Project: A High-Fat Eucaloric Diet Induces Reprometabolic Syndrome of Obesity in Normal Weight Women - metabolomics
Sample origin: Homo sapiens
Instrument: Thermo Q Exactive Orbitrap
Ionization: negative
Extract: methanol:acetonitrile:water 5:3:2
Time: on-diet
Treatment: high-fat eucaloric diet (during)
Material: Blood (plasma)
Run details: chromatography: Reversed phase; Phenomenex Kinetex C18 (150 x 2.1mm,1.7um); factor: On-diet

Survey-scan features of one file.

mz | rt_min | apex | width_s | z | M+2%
119.034 | 2.15 | 4.6e5 | 37 | - | -
106.040 | 2.16 | 1.7e7 | 2 | - | -
194.082 | 2.16 | 5.9e5 | 2 | - | -
157.122 | 2.16 | 1.1e7 | 3 | 1 | -
83.024 | 2.17 | 5.8e6 | 2 | - | -
411.170 | 2.17 | 1.7e6 | 17 | 1 | 10
840.577 | 2.17 | 1.6e6 | 22 | 1 | 20
816.577 | 2.17 | 6.5e5 | 22 | 1 | -
864.577 | 2.17 | 6.3e5 | 22 | 1 | -
367.160 | 2.17 | 6.3e5 | 9 | - | -
489.148 | 2.17 | 5.6e5 | 9 | - | -
313.079 | 2.20 | 4.1e6 | 2 | - | -
314.078 | 2.20 | 7.8e5 | 2 | - | -
315.076 | 2.20 | 5.3e5 | 2 | 1 | -
503.163 | 2.20 | 7.1e5 | 8 | - | -
195.138 | 2.21 | 1.4e6 | 3 | 1 | -
351.203 | 2.21 | 8.8e6 | 16 | 1 | 7
311.223 | 2.21 | 1.1e6 | 3 | 1 | -
183.138 | 2.22 | 2.0e6 | 2 | 1 | -
106.040 | 2.23 | 1.7e7 | 2 | - | -
241.181 | 2.23 | 6.7e5 | 5 | 1 | -
83.024 | 2.24 | 5.4e6 | 4 | - | -
171.138 | 2.24 | 1.3e7 | 2 | 1 | -
83.024 | 2.26 | 7.4e6 | 4 | - | -
305.198 | 2.28 | 3.5e6 | 16 | 1 | 7
269.213 | 2.28 | 5.7e5 | 3 | 1 | -
403.289 | 2.28 | 5.6e5 | 19 | 1 | -
365.219 | 2.29 | 6.9e6 | 15 | 1 | 6
91.029 | 2.29 | 1.9e6 | 4 | - | -
425.186 | 2.29 | 1.4e6 | 18 | 1 | -
197.154 | 2.30 | 2.2e6 | 4 | - | -
106.040 | 2.31 | 1.7e7 | 3 | - | -
165.040 | 2.31 | 2.5e6 | 2 | 1 | 6
185.154 | 2.32 | 1.0e6 | 4 | 1 | -
297.244 | 2.33 | 5.4e5 | 3 | 1 | -
223.170 | 2.34 | 2.4e6 | 2 | 1 | -
106.040 | 2.36 | 2.0e7 | 1 | - | -
250.145 | 2.36 | 4.6e5 | 2 | - | -
106.040 | 2.38 | 2.2e7 | 1 | - | -
83.024 | 2.38 | 5.5e6 | 2 | - | -
211.170 | 2.38 | 1.0e6 | 2 | 1 | -
83.024 | 2.40 | 6.1e6 | 3 | - | -
199.170 | 2.41 | 1.3e7 | 2 | 1 | -
109.039 | 2.41 | 2.3e6 | 18 | - | -
124.050 | 2.41 | 1.5e6 | 17 | - | -
529.466 | 2.41 | 4.8e5 | 2 | 1 | -
249.186 | 2.41 | 4.8e5 | 2 | 1 | -
468.289 | 2.42 | 4.2e6 | 23 | - | -
407.266 | 2.42 | 2.3e6 | 23 | - | -
297.244 | 2.42 | 5.4e5 | 3 | 1 | -
83.024 | 2.44 | 9.0e6 | 3 | - | -
141.016 | 2.44 | 1.0e6 | 32 | - | -
239.060 | 2.46 | 8.4e5 | 2 | - | -
469.285 | 2.46 | 7.5e5 | 22 | - | -
467.287 | 2.47 | 1.4e7 | 23 | - | -
453.271 | 2.47 | 7.4e6 | 22 | 1 | -
225.186 | 2.47 | 3.6e6 | 3 | 1 | -
408.268 | 2.47 | 5.9e5 | 23 | - | -
443.243 | 2.47 | 1.1e6 | 17 | 1 | -
301.218 | 2.48 | 1.4e6 | 2 | 1 | -
251.202 | 2.49 | 5.7e5 | 2 | 1 | -
695.313 | 2.51 | 3.7e6 | 2 | 1 | 9
681.297 | 2.51 | 1.4e6 | 2 | 1 | 11
83.024 | 2.52 | 7.6e6 | 5 | - | -
213.186 | 2.52 | 9.0e5 | 4 | 1 | -
106.040 | 2.52 | 3.5e7 | 4 | - | -
124.050 | 2.52 | 2.1e6 | 7 | 1 | -
91.029 | 2.52 | 1.9e6 | 6 | - | -
470.262 | 2.52 | 9.7e5 | 17 | 1 | -
123.055 | 2.52 | 9.0e5 | 11 | 1 | 14
146.071 | 2.52 | 8.4e5 | 7 | 1 | -
105.044 | 2.52 | 6.9e5 | 4 | - | -
135.066 | 2.52 | 6.5e5 | 4 | - | -
134.071 | 2.52 | 6.5e5 | 6 | - | -
108.055 | 2.52 | 6.0e5 | 3 | - | -
100.998 | 2.52 | 5.2e5 | 2 | - | -
90.008 | 2.52 | 4.8e5 | 1 | - | -
277.217 | 2.53 | 2.0e7 | 2 | 1 | 2
607.514 | 2.53 | 6.3e5 | 2 | 1 | -
327.233 | 2.54 | 8.3e6 | 2 | 1 | 4
116.927 | 2.58 | 1.3e7 | 5 | - | -
519.391 | 2.58 | 1.6e6 | 29 | 1 | 7
100.998 | 2.58 | 5.0e5 | 3 | - | -
303.233 | 2.62 | 7.4e6 | 2 | 1 | 2
227.201 | 2.64 | 2.1e7 | 2 | 1 | 1
557.497 | 2.64 | 1.1e6 | 2 | 1 | 8
329.249 | 2.64 | 1.7e6 | 2 | 1 | -
106.040 | 2.65 | 2.7e7 | 4 | - | -
253.217 | 2.67 | 2.4e7 | 2 | 1 | 2
583.513 | 2.67 | 1.2e6 | 2 | 1 | -
106.040 | 2.70 | 4.2e7 | 4 | - | -
83.024 | 2.70 | 7.4e6 | 5 | - | -
109.039 | 2.70 | 2.8e6 | 8 | - | -
92.024 | 2.70 | 2.1e6 | 6 | - | -
105.044 | 2.70 | 6.6e5 | 6 | - | -
279.233 | 2.71 | 1.9e8 | 2 | 1 | 2
609.529 | 2.71 | 7.3e6 | 2 | 1 | 12
325.239 | 2.71 | 3.6e6 | 2 | 1 | 2
559.474 | 2.71 | 3.1e6 | 2 | 1 | 8
687.506 | 2.71 | 1.4e6 | 2 | 1 | 14
365.265 | 2.71 | 1.1e6 | 5 | 1 | 39
134.893 | 2.71 | 9.8e5 | 4 | - | -
329.249 | 2.71 | 6.1e5 | 2 | 1 | -
69.808 | 2.71 | 5.9e5 | 2 | - | -
361.237 | 2.71 | 5.8e5 | 2 | 1 | -
375.221 | 2.71 | 1.1e6 | 2 | 1 | -
347.221 | 2.71 | 1.0e6 | 3 | 1 | -
581.456 | 2.71 | 7.8e5 | 2 | 1 | -
445.333 | 2.72 | 1.0e6 | 5 | 1 | -
100.998 | 2.75 | 4.6e5 | 4 | - | -
116.927 | 2.77 | 2.6e7 | 10 | - | -
305.249 | 2.77 | 1.9e6 | 2 | 1 | -
241.217 | 2.79 | 3.7e6 | 2 | 1 | -
112.984 | 2.79 | 5.5e5 | 11 | - | -
106.040 | 2.80 | 3.4e7 | 7 | - | -
377.291 | 2.80 | 5.6e5 | 35 | 1 | -
267.233 | 2.81 | 2.3e6 | 2 | 1 | -
391.306 | 2.81 | 9.5e5 | 48 | - | -
377.300 | 2.81 | 5.5e5 | 41 | - | -
331.265 | 2.85 | 9.6e5 | 2 | 1 | -
537.417 | 2.86 | 5.6e5 | 4 | 1 | -
83.024 | 2.87 | 9.7e6 | 5 | - | -
107.035 | 2.91 | 6.5e6 | 5 | - | -
92.024 | 2.91 | 2.7e6 | 7 | - | -
109.039 | 2.91 | 2.5e6 | 15 | - | -
91.029 | 2.91 | 1.9e6 | 7 | - | -
96.055 | 2.91 | 5.5e5 | 6 | - | -
106.040 | 2.91 | 4.9e7 | 1 | - | -
389.310 | 2.92 | 4.1e7 | 48 | 1 | 3
375.294 | 2.92 | 2.2e7 | 44 | 1 | -
467.375 | 2.92 | 7.0e5 | 3 | 1 | -
533.352 | 2.92 | 6.3e5 | 35 | - | -
83.024 | 2.93 | 1.3e7 | 4 | - | -
106.040 | 2.94 | 6.2e7 | 2 | - | -
120.055 | 2.94 | 2.5e6 | 8 | - | -
118.040 | 2.94 | 2.4e6 | 8 | - | -
90.008 | 2.94 | 1.2e6 | 1 | - | -
104.024 | 2.94 | 7.6e5 | 5 | - | -
158.046 | 2.94 | 7.3e5 | 6 | - | -
337.237 | 2.95 | 5.9e5 | 3 | 1 | -
726.545 | 2.95 | 5.2e5 | 12 | - | -
323.221 | 2.95 | 4.5e5 | 3 | - | -
255.233 | 2.96 | 2.4e8 | 2 | 1 | 1
585.529 | 2.96 | 1.5e7 | 2 | 1 | 9
511.473 | 2.96 | 7.2e6 | 2 | 1 | 6
301.239 | 2.96 | 5.8e6 | 2 | 1 | -
351.221 | 2.96 | 3.4e6 | 2 | 1 | -
533.455 | 2.96 | 7.9e5 | 2 | 1 | -
65.060 | 2.96 | 7.2e5 | 2 | - | -
729.626 | 2.96 | 7.0e5 | 2 | 1 | 16
315.254 | 2.96 | 6.3e5 | 2 | 1 | -
339.200 | 2.96 | 6.2e5 | 26 | - | -
297.153 | 2.96 | 4.7e5 | 37 | 1 | -
539.432 | 2.97 | 5.5e5 | 3 | 1 | -
537.489 | 2.97 | 4.0e6 | 2 | 1 | 7
311.169 | 2.97 | 1.3e6 | 32 | - | -
115.014 | 2.97 | 6.9e5 | 3 | - | -
559.471 | 2.97 | 5.0e5 | 2 | 1 | -
92.024 | 2.98 | 3.5e6 | 2 | - | -
124.050 | 2.98 | 2.1e6 | 21 | - | -
122.035 | 2.98 | 1.9e6 | 3 | - | -
198.078 | 2.98 | 1.5e6 | 6 | - | -
90.008 | 2.98 | 1.4e6 | 3 | - | -
173.082 | 2.98 | 1.1e6 | 6 | - | -
108.019 | 2.98 | 1.0e6 | 3 | - | -
135.066 | 2.98 | 8.5e5 | 4 | - | -
80.024 | 2.98 | 6.9e5 | 3 | - | -
162.078 | 2.98 | 5.4e5 | 7 | - | -
162.066 | 2.98 | 5.4e5 | 6 | - | -
96.055 | 2.98 | 5.3e5 | 6 | - | -
119.035 | 2.98 | 5.0e5 | 3 | - | -
82.028 | 2.98 | 7.1e5 | 3 | - | -
281.249 | 2.99 | 2.9e8 | 2 | 1 | 2
106.040 | 2.99 | 1.0e8 | 2 | 1 | -
116.927 | 2.99 | 7.1e7 | 23 | 1 | -
611.544 | 2.99 | 1.7e7 | 2 | 1 | 12
83.024 | 2.99 | 1.4e7 | 4 | 1 | -
563.505 | 2.99 | 1.1e7 | 2 | 1 | 9
117.927 | 2.99 | 7.9e6 | 23 | - | -
327.254 | 2.99 | 7.4e6 | 2 | 1 | 2
92.024 | 2.99 | 4.3e6 | 2 | 1 | -
377.237 | 2.99 | 3.9e6 | 3 | 1 | -
121.051 | 2.99 | 3.3e6 | 6 | - | -
109.039 | 2.99 | 3.1e6 | 6 | 1 | -
91.029 | 2.99 | 2.6e6 | 3 | 1 | 7
159.067 | 2.99 | 2.5e6 | 6 | 1 | -
171.067 | 2.99 | 2.4e6 | 6 | 1 | -
163.062 | 2.99 | 2.1e6 | 6 | 1 | -
110.035 | 2.99 | 1.5e6 | 6 | - | -
136.050 | 2.99 | 1.5e6 | 6 | - | -
150.066 | 2.99 | 1.1e6 | 6 | 1 | -
585.488 | 2.99 | 1.1e6 | 2 | 1 | -
161.082 | 2.99 | 1.1e6 | 6 | 1 | -
82.040 | 2.99 | 1.1e6 | 2 | - | -
325.185 | 2.99 | 1.1e6 | 33 | 1 | -
200.094 | 2.99 | 1.0e6 | 6 | - | -
104.024 | 2.99 | 1.0e6 | 3 | - | -
138.066 | 2.99 | 1.0e6 | 6 | - | -
97.039 | 2.99 | 9.2e5 | 3 | - | -
175.062 | 2.99 | 9.2e5 | 6 | - | -
755.642 | 2.99 | 9.1e5 | 2 | 1 | 18
70.312 | 2.99 | 9.0e5 | 2 | - | -
252.101 | 2.99 | 8.8e5 | 6 | - | -
105.044 | 2.99 | 8.4e5 | 3 | - | -
68.013 | 2.99 | 8.1e5 | 3 | - | -
67.950 | 2.99 | 7.8e5 | 2 | - | -
160.062 | 2.99 | 7.7e5 | 3 | - | -
174.078 | 2.99 | 7.7e5 | 6 | - | -
177.077 | 2.99 | 7.7e5 | 6 | - | -
237.089 | 2.99 | 7.6e5 | 6 | - | -
95.024 | 2.99 | 7.3e5 | 3 | - | -
188.093 | 2.99 | 7.3e5 | 9 | - | -
212.094 | 2.99 | 6.9e5 | 6 | - | -
108.055 | 2.99 | 6.9e5 | 3 | - | -
93.008 | 2.99 | 6.6e5 | 2 | - | -
189.077 | 2.99 | 6.3e5 | 6 | - | -
202.073 | 2.99 | 6.3e5 | 6 | - | -
185.083 | 2.99 | 5.8e5 | 6 | - | -
239.105 | 2.99 | 5.7e5 | 8 | - | -
190.073 | 2.99 | 5.5e5 | 6 | - | -
183.067 | 2.99 | 5.3e5 | 6 | - | -
363.252 | 2.99 | 5.2e5 | 3 | 1 | -
833.619 | 2.99 | 5.1e5 | 3 | 1 | 31
121.039 | 2.99 | 5.0e5 | 4 | - | -
156.056 | 2.99 | 5.0e5 | 6 | - | -
214.073 | 2.99 | 4.8e5 | 4 | - | -
266.116 | 2.99 | 4.7e5 | 6 | - | -
165.077 | 2.99 | 4.7e5 | 49 | - | -
100.998 | 3.00 | 1.4e6 | 2 | - | -
307.265 | 3.04 | 1.9e6 | 2 | 1 | -
106.040 | 3.05 | 4.6e7 | 5 | - | -
611.384 | 3.07 | 5.5e5 | 16 | - | -
121.028 | 3.07 | 9.1e5 | 6 | - | -
109.039 | 3.09 | 1.8e6 | 5 | - | -
533.407 | 3.09 | 1.8e6 | 16 | 1 | 7
121.028 | 3.09 | 8.5e5 | 5 | - | -
141.016 | 3.09 | 8.3e5 | 21 | - | -
116.923 | 3.09 | 5.1e5 | 7 | - | -
116.923 | 3.10 | 4.6e5 | 12 | - | -
109.039 | 3.16 | 2.1e6 | 2 | - | -
205.073 | 3.16 | 9.7e5 | 48 | - | -
121.028 | 3.18 | 6.2e5 | 2 | - | -
269.249 | 3.18 | 3.6e6 | 2 | 1 | -
100.998 | 3.19 | 2.1e6 | 2 | - | -
121.028 | 3.21 | 7.1e5 | 3 | - | -
106.040 | 3.27 | 7.3e7 | 4 | - | -
83.024 | 3.27 | 1.4e7 | 2 | - | -
132.056 | 3.27 | 3.5e6 | 13 | - | -
109.039 | 3.27 | 2.5e6 | 17 | - | -
121.051 | 3.27 | 2.5e6 | 15 | - | -
186.078 | 3.27 | 2.3e6 | 13 | - | -
122.035 | 3.27 | 1.9e6 | 12 | - | -
91.029 | 3.27 | 1.8e6 | 9 | - | -
148.051 | 3.27 | 1.2e6 | 42 | - | -
225.089 | 3.27 | 1.2e6 | 11 | - | -
227.105 | 3.27 | 5.2e5 | 5 | - | -
119.035 | 3.27 | 4.7e5 | 5 | - | -
100.998 | 3.37 | 1.4e6 | 11 | - | -
83.024 | 3.38 | 1.3e7 | 8 | - | -
283.264 | 3.45 | 6.1e7 | 3 | 1 | 2
329.270 | 3.45 | 2.3e6 | 3 | 1 | -
613.560 | 3.45 | 1.6e6 | 3 | 1 | 12
567.536 | 3.45 | 1.3e6 | 2 | 1 | -
379.253 | 3.46 | 1.1e6 | 3 | 1 | -
309.280 | 3.47 | 1.5e6 | 3 | 1 | -
107.037 | 3.49 | 8.1e5 | 9 | - | -
106.040 | 3.52 | 7.2e7 | 15 | - | -
107.035 | 3.52 | 1.0e7 | 22 | - | -
145.051 | 3.52 | 7.1e6 | 27 | - | -
131.035 | 3.52 | 5.2e6 | 27 | - | -
133.051 | 3.52 | 4.5e6 | 41 | 1 | -
130.040 | 3.52 | 3.8e6 | 28 | 1 | -
157.051 | 3.52 | 2.8e6 | 28 | - | -
120.055 | 3.52 | 2.8e6 | 41 | - | -
118.040 | 3.52 | 2.8e6 | 41 | - | -
172.062 | 3.52 | 2.5e6 | 27 | - | -
121.051 | 3.52 | 2.5e6 | 19 | 1 | -
109.039 | 3.52 | 2.4e6 | 19 | - | -
147.067 | 3.52 | 2.4e6 | 41 | 1 | -
91.029 | 3.52 | 1.9e6 | 27 | - | -
124.050 | 3.52 | 1.8e6 | 27 | - | -
134.035 | 3.52 | 1.7e6 | 42 | - | -
213.089 | 3.52 | 1.4e6 | 28 | - | -
116.024 | 3.52 | 1.3e6 | 28 | - | -
158.046 | 3.52 | 1.0e6 | 27 | - | -
144.056 | 3.52 | 9.0e5 | 29 | 1 | -
134.059 | 3.52 | 7.0e5 | 27 | - | -
146.035 | 3.52 | 6.7e5 | 27 | - | -
135.066 | 3.52 | 6.2e5 | 37 | - | -
148.062 | 3.52 | 6.1e5 | 38 | - | -
155.035 | 3.52 | 6.0e5 | 27 | - | -
146.046 | 3.52 | 5.8e5 | 27 | - | -
187.073 | 3.52 | 5.4e5 | 27 | - | -
119.035 | 3.52 | 5.0e5 | 26 | - | -
169.051 | 3.52 | 4.9e5 | 28 | - | -
201.089 | 3.52 | 4.6e5 | 27 | - | -
83.024 | 3.53 | 1.4e7 | 9 | - | -
69.008 | 3.53 | 8.1e5 | 30 | - | -
115.014 | 3.53 | 7.7e5 | 7 | - | -
66.008 | 3.53 | 5.4e5 | 27 | - | -
83.024 | 3.57 | 1.2e7 | 4 | - | -
199.073 | 3.59 | 6.4e5 | 27 | - | -
143.035 | 3.61 | 6.2e5 | 26 | - | -
252.100 | 3.62 | 7.5e5 | 27 | - | -
124.014 | 3.62 | 6.5e5 | 9 | - | -
211.073 | 3.62 | 6.4e5 | 27 | - | -
161.046 | 3.62 | 6.3e5 | 28 | 1 | -
237.089 | 3.62 | 5.9e5 | 27 | - | -
196.062 | 3.62 | 4.9e5 | 27 | - | -
188.057 | 3.62 | 4.8e5 | 28 | - | -
147.030 | 3.63 | 9.8e5 | 9 | - | -
146.054 | 3.63 | 5.2e5 | 28 | 1 | -
83.024 | 3.63 | 1.1e7 | 2 | - | -
117.019 | 3.63 | 7.0e5 | 24 | - | -
135.030 | 3.64 | 6.1e5 | 27 | - | -
106.040 | 3.65 | 6.6e7 | 5 | - | -
122.035 | 3.65 | 1.9e6 | 28 | - | -
90.008 | 3.65 | 1.9e6 | 16 | 1 | -
99.019 | 3.65 | 1.7e6 | 37 | - | -
108.019 | 3.65 | 1.2e6 | 16 | - | -
65.013 | 3.65 | 9.7e5 | 42 | - | -
107.024 | 3.65 | 9.0e5 | 41 | - | -
93.008 | 3.65 | 8.9e5 | 16 | - | -
104.024 | 3.65 | 8.3e5 | 32 | - | -
108.038 | 3.65 | 4.7e5 | 27 | - | -
120.019 | 3.65 | 9.0e5 | 23 | - | -
97.003 | 3.65 | 5.6e5 | 11 | - | -
94.003 | 3.65 | 4.6e5 | 16 | - | -
83.024 | 3.71 | 1.1e7 | 9 | - | -
106.040 | 3.72 | 6.4e7 | 4 | - | -
184.062 | 3.72 | 9.0e5 | 28 | - | -
149.046 | 3.72 | 8.0e5 | 41 | - | -
210.078 | 3.72 | 6.0e5 | 27 | 1 | 10
83.024 | 3.72 | 8.1e6 | 2 | - | -
159.938 | 3.74 | 4.8e5 | 12 | - | -
116.927 | 3.75 | 8.6e7 | 10 | 1 | 3
117.927 | 3.75 | 9.9e6 | 10 | 1 | 1
114.933 | 3.75 | 4.3e6 | 10 | - | -
158.938 | 3.75 | 3.7e6 | 14 | - | -
99.924 | 3.75 | 6.1e5 | 12 | - | -
346.993 | 3.75 | 4.8e5 | 4 | - | -
840.577 | 3.77 | 1.9e6 | 2 | 1 | 21
816.577 | 3.77 | 7.5e5 | 2 | 1 | -
864.577 | 3.77 | 6.4e5 | 2 | 1 | -
726.545 | 3.77 | 5.6e5 | 3 | 1 | -
866.592 | 3.77 | 5.4e5 | 2 | 1 | 20
792.577 | 3.77 | 5.0e5 | 2 | 1 | 23
160.935 | 3.77 | 4.6e5 | 5 | - | -
519.391 | 3.78 | 1.0e6 | 2 | 1 | 7
852.576 | 3.78 | 5.4e5 | 3 | 1 | 21
778.561 | 3.78 | 5.0e5 | 4 | 1 | 12
826.562 | 3.78 | 2.1e6 | 3 | 1 | 20
850.561 | 3.78 | 6.2e5 | 3 | 1 | -
184.915 | 3.78 | 5.7e5 | 3 | - | -
802.561 | 3.79 | 8.5e5 | 3 | 1 | -
112.984 | 3.79 | 5.2e6 | 3 | 1 | 1
100.932 | 3.79 | 2.4e6 | 4 | - | -
128.034 | 3.79 | 2.2e6 | 1 | 1 | -
144.922 | 3.79 | 1.3e6 | 4 | - | -
115.919 | 3.79 | 8.6e5 | 4 | - | -
87.007 | 3.79 | 5.9e5 | 3 | - | -
343.995 | 3.80 | 1.5e6 | 2 | 1 | -
568.363 | 3.80 | 7.2e5 | 6 | 1 | -
566.347 | 3.80 | 7.6e5 | 6 | 1 | -
127.000 | 3.81 | 3.5e6 | 4 | 1 | 1
158.938 | 3.81 | 2.4e6 | 1 | - | -
88.003 | 3.81 | 8.4e5 | 2 | - | -
141.016 | 3.82 | 4.9e6 | 5 | 1 | -
119.034 | 3.82 | 4.9e5 | 16 | - | -
158.938 | 3.83 | 3.1e6 | 1 | 1 | 1
194.905 | 3.83 | 3.0e6 | 23 | - | -
173.104 | 3.83 | 1.0e6 | 5 | 1 | -
580.363 | 3.83 | 1.0e6 | 4 | 1 | -
135.970 | 3.83 | 6.6e5 | 18 | - | -
195.905 | 3.83 | 5.1e5 | 21 | 1 | -
145.097 | 3.84 | 5.9e5 | 7 | - | -
121.028 | 3.84 | 1.2e6 | 8 | - | -
582.379 | 3.84 | 7.5e5 | 5 | 1 | 7
83.024 | 3.86 | 4.7e6 | 6 | - | -
389.310 | 3.86 | 5.0e5 | 6 | 1 | -
91.029 | 3.87 | 1.3e6 | 11 | - | -
554.347 | 3.88 | 8.4e5 | 8 | 1 | 6
540.331 | 3.88 | 6.0e5 | 8 | 1 | -
235.974 | 3.91 | 1.0e6 | 15 | - | -
106.040 | 3.92 | 6.0e6 | 3 | - | -
234.976 | 3.92 | 1.3e6 | 15 | 1 | 39
196.901 | 3.92 | 1.2e6 | 3 | - | -
201.025 | 3.92 | 1.2e6 | 15 | 1 | 15
220.960 | 3.92 | 4.6e5 | 17 | - | -
174.954 | 3.92 | 4.6e5 | 24 | - | -
83.024 | 4.00 | 4.5e6 | 4 | - | -
106.040 | 4.00 | 7.3e6 | 1 | - | -
134.893 | 4.00 | 2.3e6 | 15 | - | -
89.023 | 4.00 | 1.6e6 | 9 | 1 | -
107.035 | 4.00 | 6.5e5 | 18 | 1 | -
91.029 | 4.01 | 1.5e6 | 5 | 1 | -
106.040 | 4.04 | 5.9e6 | 7 | - | -
83.024 | 4.04 | 4.9e6 | 4 | - | -
96.959 | 4.04 | 1.8e6 | 17 | - | -
82.028 | 4.04 | 7.5e5 | 34 | - | -
